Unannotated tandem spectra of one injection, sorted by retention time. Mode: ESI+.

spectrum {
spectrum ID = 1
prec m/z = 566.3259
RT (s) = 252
m/z       height
566.326   100
133.087   58
563.847   45
563.311   30
177.112   29
564.354   29
147.099   29
89.057    25
563.360   23
117.088   20
168.111   19
161.118   17
202.119   12
365.186   12
215.137   11
103.074   11
505.486   10
264.086   10
328.146   10
547.561   10
427.276   9
230.048   9
}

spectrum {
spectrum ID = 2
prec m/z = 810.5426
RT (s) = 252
m/z       height
810.545   100
770.827   26
260.148   22
343.131   21
195.142   18
549.345   17
153.062   17
291.149   17
704.861   17
712.234   16
177.059   16
659.235   16
424.922   15
207.118   15
425.142   15
367.168   14
163.075   14
324.071   14
440.954   14
239.092   14
652.429   14
640.211   14
}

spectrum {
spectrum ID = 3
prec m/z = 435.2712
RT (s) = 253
m/z       height
435.271   100
103.075   45
433.247   19
265.889   14
308.725   12
177.112   11
133.084   11
407.016   10
181.123   10
134.100   10
405.850   10
253.159   9
374.247   9
248.855   8
161.135   8
323.891   8
372.260   8
209.044   8
355.233   8
129.089   8
404.424   7
282.163   7
}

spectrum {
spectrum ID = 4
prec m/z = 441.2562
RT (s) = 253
m/z       height
441.258   100
103.076   22
202.119   18
117.088   16
438.777   11
166.093   11
424.292   11
438.518   9
439.122   9
250.175   9
147.101   9
167.042   8
253.167   8
375.192   8
177.114   8
133.083   8
415.999   8
189.041   8
113.098   8
398.177   7
438.263   7
147.045   7
}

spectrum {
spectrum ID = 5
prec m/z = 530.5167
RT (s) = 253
m/z       height
133.083   100
109.064   48
378.211   35
305.173   32
144.079   30
464.141   28
527.619   28
101.074   28
521.954   28
175.087   27
284.132   27
189.045   27
127.111   26
369.191   26
252.082   26
408.230   25
101.059   25
245.110   25
188.103   25
297.191   25
246.063   24
366.150   24
}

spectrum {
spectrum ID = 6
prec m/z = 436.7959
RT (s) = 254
m/z       height
435.273   100
435.163   72
103.076   62
147.100   34
117.092   33
235.164   24
185.105   23
253.175   22
196.915   19
373.409   19
338.831   19
331.117   18
231.059   17
177.111   17
268.062   16
402.380   16
95.011    15
208.122   15
193.996   15
284.103   15
159.127   15
209.083   15
}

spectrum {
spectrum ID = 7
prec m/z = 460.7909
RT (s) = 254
m/z       height
103.075   100
147.101   68
117.091   36
253.162   28
460.794   26
297.189   24
133.087   21
161.124   16
245.139   14
371.843   13
171.117   12
177.112   12
265.170   12
233.129   11
334.698   10
323.149   9
450.174   9
89.061    8
428.301   8
267.176   8
372.068   8
197.105   8
}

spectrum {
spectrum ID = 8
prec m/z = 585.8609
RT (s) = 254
m/z       height
103.073   100
177.115   79
570.927   71
169.116   64
327.139   64
175.113   63
585.859   63
117.091   61
133.102   60
147.100   59
427.054   59
244.164   58
583.306   55
496.857   53
203.107   51
267.178   50
353.229   49
159.105   47
196.084   45
217.122   45
246.143   45
451.486   43
}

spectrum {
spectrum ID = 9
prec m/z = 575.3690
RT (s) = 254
m/z       height
573.332   100
117.092   82
103.075   62
133.087   53
399.343   42
527.277   39
573.826   39
251.079   35
161.115   35
222.168   34
195.112   32
299.922   31
564.027   30
496.452   30
389.723   29
453.943   29
572.327   28
328.822   28
261.097   27
277.137   27
293.188   27
263.022   27
}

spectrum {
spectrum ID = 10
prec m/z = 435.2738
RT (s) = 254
m/z       height
435.271   100
216.123   16
433.212   15
103.078   14
89.060    14
345.200   11
413.218   9
433.295   9
280.925   8
333.108   8
244.130   8
242.160   8
193.050   8
361.160   7
166.057   7
313.208   7
337.220   7
427.345   7
284.144   7
401.201   7
161.096   7
182.059   7
}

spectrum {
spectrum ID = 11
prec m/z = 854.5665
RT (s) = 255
m/z       height
854.569   100
331.117   24
191.967   24
850.774   21
807.004   21
207.048   21
735.784   21
248.073   20
824.232   19
333.204   18
497.264   18
610.940   18
209.078   18
721.315   18
185.138   17
354.101   17
787.158   17
704.235   17
131.109   17
352.876   17
743.224   17
417.166   16
}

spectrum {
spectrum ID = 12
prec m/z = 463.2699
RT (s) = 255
m/z       height
463.272   100
103.075   24
461.257   20
460.791   18
461.295   11
117.088   10
442.265   9
378.244   9
177.110   8
332.866   8
390.069   8
133.090   8
446.177   8
389.213   7
207.972   7
428.858   7
337.266   7
368.890   7
220.049   7
97.051    7
363.194   7
432.210   7
}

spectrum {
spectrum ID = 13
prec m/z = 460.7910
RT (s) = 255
m/z       height
147.104   100
117.092   73
103.076   66
459.235   51
162.113   33
460.787   31
133.083   30
308.908   30
231.139   30
178.120   27
252.195   26
217.131   25
459.268   23
177.109   22
335.055   22
160.112   21
344.699   21
399.256   21
377.219   20
306.883   19
179.064   19
297.176   19
}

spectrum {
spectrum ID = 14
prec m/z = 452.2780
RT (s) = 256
m/z       height
147.103   100
103.075   93
249.144   84
177.111   80
104.077   77
335.181   69
202.073   68
450.271   66
133.093   63
323.850   59
89.062    53
237.149   53
414.861   50
90.066    49
111.085   48
249.858   48
118.096   48
394.902   48
292.168   47
337.228   46
85.067    45
235.085   45
}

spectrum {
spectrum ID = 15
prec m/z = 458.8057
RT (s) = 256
m/z       height
117.090   100
103.074   90
133.083   59
161.118   46
148.103   41
177.114   32
147.103   31
237.158   27
169.132   27
403.224   27
202.121   25
456.222   24
291.116   22
275.164   22
224.132   21
143.103   21
251.081   20
270.192   20
448.774   20
267.160   19
221.136   18
119.091   18
}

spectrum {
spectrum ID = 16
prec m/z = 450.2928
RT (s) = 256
m/z       height
103.074   100
117.091   48
147.099   45
445.974   40
359.865   37
134.089   33
173.095   31
239.127   28
269.944   28
361.195   28
148.104   28
283.185   28
431.220   27
397.237   27
187.136   26
422.200   26
448.768   25
258.034   25
275.159   23
240.137   23
161.054   23
249.103   23
}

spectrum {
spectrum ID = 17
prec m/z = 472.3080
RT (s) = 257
m/z       height
103.075   100
117.091   56
263.081   49
147.100   47
133.086   46
89.055    34
319.102   33
301.096   31
200.129   29
131.068   29
470.295   29
400.174   27
265.072   25
139.075   24
387.122   23
222.065   23
138.098   23
149.096   21
297.190   21
465.260   21
246.143   20
388.904   20
}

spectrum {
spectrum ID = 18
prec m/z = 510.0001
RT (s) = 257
m/z       height
507.297   100
507.796   49
507.498   24
508.294   18
498.489   12
133.090   7
124.079   7
357.655   6
351.196   6
205.095   6
498.650   6
162.071   5
176.094   5
385.110   5
147.101   5
471.183   5
476.142   5
473.332   5
288.931   5
177.115   5
393.176   4
404.497   4
}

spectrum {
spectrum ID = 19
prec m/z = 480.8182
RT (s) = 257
m/z       height
147.102   100
446.860   92
479.295   89
297.176   69
117.093   67
307.146   67
103.078   60
133.084   58
177.113   56
249.172   49
385.241   48
161.119   44
101.069   42
239.135   42
410.839   42
235.151   41
175.110   40
300.210   39
188.105   38
405.833   38
432.879   38
456.908   37
}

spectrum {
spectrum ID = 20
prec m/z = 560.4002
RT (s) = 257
m/z       height
89.061    100
560.406   99
317.166   43
504.306   42
133.087   40
178.118   35
442.259   31
426.247   30
103.073   29
481.259   28
529.272   28
335.868   27
272.111   27
254.143   27
529.318   27
328.990   26
379.402   26
461.247   26
444.262   26
117.093   25
286.149   25
238.114   24
}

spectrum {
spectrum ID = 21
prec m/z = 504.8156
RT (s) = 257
m/z       height
103.076   100
319.168   47
147.103   46
191.128   39
117.092   38
133.085   30
235.151   29
256.128   27
239.153   26
352.864   25
398.063   24
417.233   24
503.254   24
365.146   24
259.889   23
206.126   23
173.096   22
220.147   21
245.133   21
273.197   21
267.183   20
399.257   20
}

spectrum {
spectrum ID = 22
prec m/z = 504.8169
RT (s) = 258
m/z       height
103.075   100
504.816   67
147.099   46
133.087   39
117.089   27
161.118   25
118.093   25
178.117   25
89.059    24
151.075   22
451.491   22
195.112   21
287.145   20
204.118   19
310.204   18
213.150   18
134.090   17
202.110   17
246.141   17
318.872   17
458.264   17
201.079   17
}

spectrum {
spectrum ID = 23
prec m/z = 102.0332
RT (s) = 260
m/z       height
88.024    100
90.526    77
84.959    46
84.541    5
}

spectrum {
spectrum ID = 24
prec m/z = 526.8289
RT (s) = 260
m/z       height
103.074   100
147.103   56
526.825   41
133.086   30
275.157   28
297.187   25
177.109   23
498.500   23
103.116   23
349.148   21
205.144   20
524.339   20
369.238   19
284.200   18
117.093   18
191.123   18
222.141   17
492.981   16
89.057    16
525.259   16
180.101   16
277.855   16
}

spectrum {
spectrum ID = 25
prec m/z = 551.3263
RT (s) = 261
m/z       height
551.322   100
103.074   19
133.086   16
549.373   12
147.103   8
177.115   8
131.076   7
548.306   7
549.307   7
526.997   7
235.152   6
548.335   6
548.840   6
514.819   6
89.060    5
548.806   5
385.107   5
426.848   5
326.818   5
179.070   5
227.132   5
191.128   5
}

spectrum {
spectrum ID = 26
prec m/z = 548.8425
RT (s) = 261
m/z       height
147.100   100
177.113   63
103.075   63
133.088   53
191.131   33
89.057    30
211.126   26
117.094   26
546.863   26
547.297   25
161.118   22
188.110   21
539.304   20
422.839   20
516.317   19
133.067   19
131.071   18
197.129   18
209.143   18
455.306   18
131.105   18
202.112   17
}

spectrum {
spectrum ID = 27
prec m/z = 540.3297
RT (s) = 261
m/z       height
103.074   100
147.102   49
537.318   42
191.128   36
177.112   33
538.278   28
117.088   28
133.089   27
433.951   26
131.102   25
130.096   24
134.091   23
195.114   23
525.279   23
370.979   21
438.114   21
312.967   20
153.088   20
207.069   19
217.087   19
143.102   19
496.154   17
}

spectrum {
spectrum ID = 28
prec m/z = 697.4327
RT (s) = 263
m/z       height
697.441   100
177.112   12
403.431   7
87.044    6
133.088   6
165.098   6
89.065    5
253.988   5
372.262   5
282.195   5
303.136   5
220.072   5
515.293   5
686.202   5
427.271   5
467.813   5
352.231   5
331.162   5
609.162   5
267.097   5
267.157   4
388.817   4
}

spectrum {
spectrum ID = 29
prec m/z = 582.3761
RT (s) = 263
m/z       height
103.076   100
117.090   47
580.344   45
133.085   40
147.102   33
177.113   31
87.044    27
89.063    27
327.196   21
566.333   19
191.131   17
144.075   17
579.370   17
567.205   16
151.087   15
373.005   15
502.748   15
253.160   14
182.100   13
578.877   13
542.775   13
195.110   13
}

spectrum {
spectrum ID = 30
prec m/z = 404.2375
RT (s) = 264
m/z       height
404.233   100
117.092   42
168.073   26
231.126   25
388.895   23
394.201   23
87.047    21
208.135   21
364.118   21
373.218   21
233.898   19
235.157   19
402.699   18
231.208   18
294.159   18
283.185   18
273.120   16
370.887   16
382.837   16
202.110   16
309.133   15
251.996   14
}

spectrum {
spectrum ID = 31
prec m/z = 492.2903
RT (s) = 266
m/z       height
492.291   100
133.087   14
103.075   14
489.797   13
490.306   12
117.093   10
177.113   8
191.129   7
490.599   6
180.103   5
489.279   5
265.093   4
235.150   4
245.137   4
417.253   4
192.128   4
203.121   4
228.131   4
476.365   3
265.858   3
211.145   3
251.078   3
}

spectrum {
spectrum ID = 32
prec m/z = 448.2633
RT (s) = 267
m/z       height
448.264   100
103.075   29
133.088   29
117.090   16
89.059    15
445.275   13
369.886   10
147.102   9
253.151   9
221.070   9
177.112   8
358.184   8
223.187   8
435.726   8
231.140   8
232.129   8
247.150   8
189.103   7
248.117   7
282.148   7
268.885   7
446.288   7
}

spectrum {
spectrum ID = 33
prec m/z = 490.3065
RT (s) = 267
m/z       height
103.076   100
147.102   68
133.087   47
117.091   34
89.060    27
275.170   24
209.142   17
191.129   16
177.109   16
235.155   13
224.132   12
104.078   11
461.273   10
285.177   10
173.096   10
265.091   9
359.206   9
268.162   9
129.093   9
267.177   9
}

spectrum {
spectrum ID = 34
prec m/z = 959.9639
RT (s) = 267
m/z       height
956.633   100
957.660   51
959.957   29
956.709   20
451.494   17
321.122   15
846.317   14
147.101   14
341.102   14
718.140   13
103.075   12
759.593   12
361.114   11
117.090   11
177.033   11
529.134   11
871.554   11
957.719   11
235.157   10
285.027   10
430.142   10
616.709   10
}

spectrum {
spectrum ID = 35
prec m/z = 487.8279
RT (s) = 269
m/z       height
103.075   100
147.101   53
133.085   47
221.138   30
161.117   26
184.121   26
180.102   25
209.141   25
202.118   25
89.058    23
117.092   23
177.108   22
425.269   21
341.212   20
178.122   18
282.175   18
249.171   17
104.079   17
371.224   16
237.160   16
129.071   14
337.213   14
}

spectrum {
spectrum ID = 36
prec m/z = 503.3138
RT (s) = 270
m/z       height
103.076   100
147.103   69
117.092   58
133.084   38
89.063    21
131.107   20
501.017   19
430.272   18
501.249   17
151.080   16
167.074   16
409.709   16
218.087   15
209.157   14
239.148   14
226.080   14
331.964   14
177.123   14
408.723   14
161.118   13
328.324   13
104.079   13
}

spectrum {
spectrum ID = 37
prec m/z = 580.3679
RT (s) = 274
m/z       height
580.371   100
133.084   31
103.075   29
577.852   22
578.370   18
241.938   15
577.345   14
512.984   13
290.895   13
578.330   13
287.217   12
311.877   12
161.116   12
363.207   11
283.167   11
513.483   11
243.148   10
341.219   10
491.286   10
189.006   10
297.196   10
273.136   9
}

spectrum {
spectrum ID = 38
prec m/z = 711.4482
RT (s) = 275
m/z       height
711.450   100
147.101   5
103.073   4
709.411   2
117.091   2
611.361   2
191.131   2
275.150   2
131.066   2
307.158   2
184.112   2
675.929   2
690.909   2
708.526   2
249.171   1
406.776   1
131.105   1
177.091   1
209.135   1
669.228   1
231.136   1
235.153   1
}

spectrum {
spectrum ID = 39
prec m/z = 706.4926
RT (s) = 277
m/z       height
706.500   100
147.100   16
131.067   11
403.863   9
377.066   8
475.146   8
103.076   7
99.080    7
139.038   7
314.215   7
451.262   7
187.138   6
548.215   6
118.092   6
267.152   6
237.155   6
133.081   6
454.096   6
117.090   6
559.473   6
417.244   6
525.498   6
}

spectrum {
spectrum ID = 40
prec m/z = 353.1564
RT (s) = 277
m/z       height
353.157   100
232.131   21
351.220   20
101.061   18
139.050   16
262.118   16
306.093   16
247.079   15
240.228   14
326.923   14
154.109   14
239.089   13
207.034   12
260.856   12
351.144   10
177.114   8
292.201   6
}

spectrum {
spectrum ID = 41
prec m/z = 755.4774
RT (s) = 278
m/z       height
755.476   100
365.280   15
240.233   12
753.948   7
343.295   6
366.286   4
751.517   4
381.242   3
338.727   3
752.529   3
203.143   3
322.698   2
477.270   2
265.039   2
131.106   2
351.217   2
753.544   2
533.411   2
323.210   2
343.231   2
127.071   2
242.239   2
}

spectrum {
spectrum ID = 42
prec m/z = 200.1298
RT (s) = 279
m/z       height
191.126   100
200.131   84
183.168   55
104.939   43
196.145   39
175.027   34
98.977    33
153.005   33
116.982   31
}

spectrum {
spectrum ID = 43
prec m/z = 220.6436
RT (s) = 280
m/z       height
200.132   100
190.001   52
197.132   31
167.086   24
191.066   22
208.011   8
200.923   7
164.918   7
}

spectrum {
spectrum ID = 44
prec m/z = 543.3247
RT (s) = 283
m/z       height
543.323   100
103.076   23
540.852   13
540.317   12
117.087   11
133.085   9
541.349   8
175.130   7
540.808   7
147.098   6
177.110   5
507.498   5
521.307   4
541.282   4
238.166   4
165.116   4
527.805   4
268.158   4
95.011    4
250.169   4
341.219   4
492.286   4
}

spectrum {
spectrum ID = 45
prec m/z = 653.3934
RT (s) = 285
m/z       height
653.390   100
650.905   19
651.406   17
147.101   16
177.113   13
103.076   9
117.089   9
133.088   8
455.291   5
151.083   4
224.178   4
637.474   4
129.083   4
297.089   4
411.258   4
118.099   4
584.757   4
104.082   4
205.047   4
473.281   4
327.194   4
604.779   4
}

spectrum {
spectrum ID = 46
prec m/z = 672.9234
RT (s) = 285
m/z       height
672.922   100
147.104   23
103.076   23
117.091   22
223.155   17
502.372   13
396.804   13
461.286   12
381.198   11
539.289   11
307.181   11
151.082   9
507.273   9
653.252   9
127.074   9
198.140   9
311.214   9
171.109   9
474.998   9
499.320   9
575.039   9
613.170   9
}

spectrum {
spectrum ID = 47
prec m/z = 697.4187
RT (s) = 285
m/z       height
697.414   100
695.438   22
103.075   16
694.931   10
147.103   10
694.404   8
133.087   5
267.184   4
529.853   4
225.104   4
507.509   4
324.198   3
392.347   3
236.155   3
191.130   3
250.174   3
663.108   3
99.042    3
247.171   3
388.893   3
176.136   3
287.140   3
}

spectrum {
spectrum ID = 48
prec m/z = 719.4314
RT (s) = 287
m/z       height
719.429   100
147.098   38
716.938   36
717.458   23
133.092   22
177.114   18
664.656   15
511.741   15
716.439   14
184.076   14
257.137   13
716.414   12
460.274   12
168.107   12
267.172   12
492.962   12
96.068    11
529.447   11
364.830   11
657.293   11
97.062    11
319.207   11
}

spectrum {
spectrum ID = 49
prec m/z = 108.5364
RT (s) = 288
m/z       height
87.004    100
98.514    28
}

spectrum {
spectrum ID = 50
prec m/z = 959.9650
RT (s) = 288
m/z       height
959.974   100
670.418   28
900.150   27
425.115   18
873.636   18
740.148   18
936.071   16
714.417   16
313.192   15
594.850   14
790.552   14
767.638   14
599.120   14
539.023   13
921.476   13
949.983   13
623.268   13
697.205   13
812.606   13
387.216   13
298.253   12
520.719   12
}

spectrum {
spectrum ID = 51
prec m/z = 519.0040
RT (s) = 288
m/z       height
507.499   100
498.488   67
508.009   49
516.256   40
189.105   32
133.090   28
147.101   28
277.222   27
485.347   26
313.159   26
395.983   25
489.481   25
327.190   24
517.278   23
517.328   23
451.487   23
508.496   23
145.084   22
285.882   22
480.475   22
492.972   22
235.115   21
}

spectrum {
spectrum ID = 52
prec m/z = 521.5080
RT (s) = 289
m/z       height
507.499   100
161.119   76
103.073   73
519.335   64
498.494   54
147.104   51
86.070    29
177.108   29
279.154   29
235.148   27
117.091   26
315.070   26
301.214   25
480.485   25
519.507   25
451.497   24
193.034   23
360.805   23
412.290   23
501.315   22
313.215   22
378.876   21
}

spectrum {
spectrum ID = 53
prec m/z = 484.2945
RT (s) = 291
m/z       height
484.294   100
103.074   18
481.780   9
481.279   8
161.118   7
231.139   7
89.060    6
482.340   6
481.816   6
187.113   5
104.089   5
133.088   4
205.142   4
175.129   4
136.079   4
310.912   4
387.226   4
191.129   4
417.249   4
210.144   4
463.834   3
475.282   3
}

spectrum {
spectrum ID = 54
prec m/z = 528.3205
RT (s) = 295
m/z       height
528.319   100
103.076   40
133.088   23
89.060    21
117.092   20
177.112   17
221.144   13
147.100   12
131.107   12
525.855   10
246.141   9
199.093   9
525.301   9
525.807   7
359.197   7
191.134   7
526.329   6
178.116   6
507.490   6
279.182   6
194.121   5
479.268   5
}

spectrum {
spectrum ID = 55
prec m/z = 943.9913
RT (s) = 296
m/z       height
943.992   100
940.645   5
932.449   4
706.032   4
103.068   4
810.950   3
147.102   3
566.962   3
329.127   3
602.383   3
637.210   3
669.374   3
744.937   3
295.029   3
780.119   3
788.704   3
172.101   2
883.150   2
117.092   2
480.491   2
556.802   2
679.627   2
}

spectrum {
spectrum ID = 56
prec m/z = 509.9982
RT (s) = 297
m/z       height
507.295   100
103.079   72
227.097   59
133.085   57
473.938   50
421.856   48
107.083   47
329.853   46
196.117   45
499.504   45
508.258   45
231.134   44
279.176   44
498.485   44
155.109   41
327.131   41
409.268   40
346.166   38
192.127   38
391.258   38
460.259   38
233.104   37
}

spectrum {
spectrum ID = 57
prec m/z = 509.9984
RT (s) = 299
m/z       height
507.495   100
498.492   90
508.000   26
451.497   25
507.329   21
396.204   19
507.620   18
261.218   18
506.906   18
459.310   17
227.162   17
191.127   16
383.414   16
506.329   16
172.075   16
271.187   16
329.886   16
333.168   16
179.106   15
209.113   15
233.154   15
504.011   15
}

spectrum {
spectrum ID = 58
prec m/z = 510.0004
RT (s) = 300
m/z       height
507.492   100
507.994   33
434.824   22
346.676   20
436.495   19
180.036   19
366.204   18
104.080   17
163.022   17
189.090   17
133.088   16
227.060   16
233.193   16
453.943   15
180.106   15
362.918   15
103.077   15
147.101   14
175.987   14
489.484   14
462.874   13
337.108   13
}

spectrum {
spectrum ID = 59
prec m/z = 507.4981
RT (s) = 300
m/z       height
507.494   100
498.491   61
177.114   22
147.103   22
308.852   20
329.879   20
505.348   20
260.234   19
493.296   18
213.130   17
445.275   17
143.107   16
417.773   16
235.914   16
333.187   16
454.963   16
211.062   16
206.945   15
241.913   15
342.890   15
123.115   14
502.147   14
}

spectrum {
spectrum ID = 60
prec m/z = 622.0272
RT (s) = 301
m/z       height
622.027   100
103.076   31
133.088   25
178.116   20
169.801   17
619.386   17
87.042    17
117.092   16
174.082   13
260.870   13
89.059    12
303.173   12
477.983   12
536.866   12
191.129   11
235.156   11
239.164   11
384.811   11
224.128   11
237.170   11
300.034   10
424.952   10
}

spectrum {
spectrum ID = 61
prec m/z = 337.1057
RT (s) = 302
m/z       height
337.107   100
225.150   21
298.889   19
216.056   18
107.086   17
335.226   16
294.937   15
230.933   15
273.063   15
173.131   13
192.911   13
165.018   12
318.014   12
158.118   11
303.101   8
261.224   7
301.104   4
236.893   3
}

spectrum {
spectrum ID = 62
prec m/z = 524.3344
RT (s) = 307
m/z       height
89.059    100
133.086   88
117.092   85
103.075   84
147.103   60
177.114   55
161.116   38
175.134   36
522.280   32
249.170   31
219.163   24
191.141   24
283.174   23
218.138   19
131.105   19
221.135   19
151.086   17
162.120   16
522.318   16
485.919   16
449.272   16
253.162   16
}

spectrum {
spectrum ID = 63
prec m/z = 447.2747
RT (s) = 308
m/z       height
447.272   100
117.091   15
172.111   13
445.268   11
444.764   10
177.108   9
417.256   9
231.127   9
191.127   8
131.053   8
188.122   7
271.111   7
205.142   6
261.135   6
301.160   6
161.112   6
181.082   6
103.081   6
280.919   6
273.169   6
304.192   6
429.830   6
}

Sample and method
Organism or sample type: Homo sapiens
MS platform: maXis
Preparation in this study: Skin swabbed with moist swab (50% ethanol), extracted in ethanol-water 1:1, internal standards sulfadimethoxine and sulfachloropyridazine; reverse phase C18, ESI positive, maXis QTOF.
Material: facial skin swab
Clinical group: healthy
Method: C18 reverse phase, ESI positive, maXis
Extract: ethanol-water 1:1
Project: Shiseido skin samples
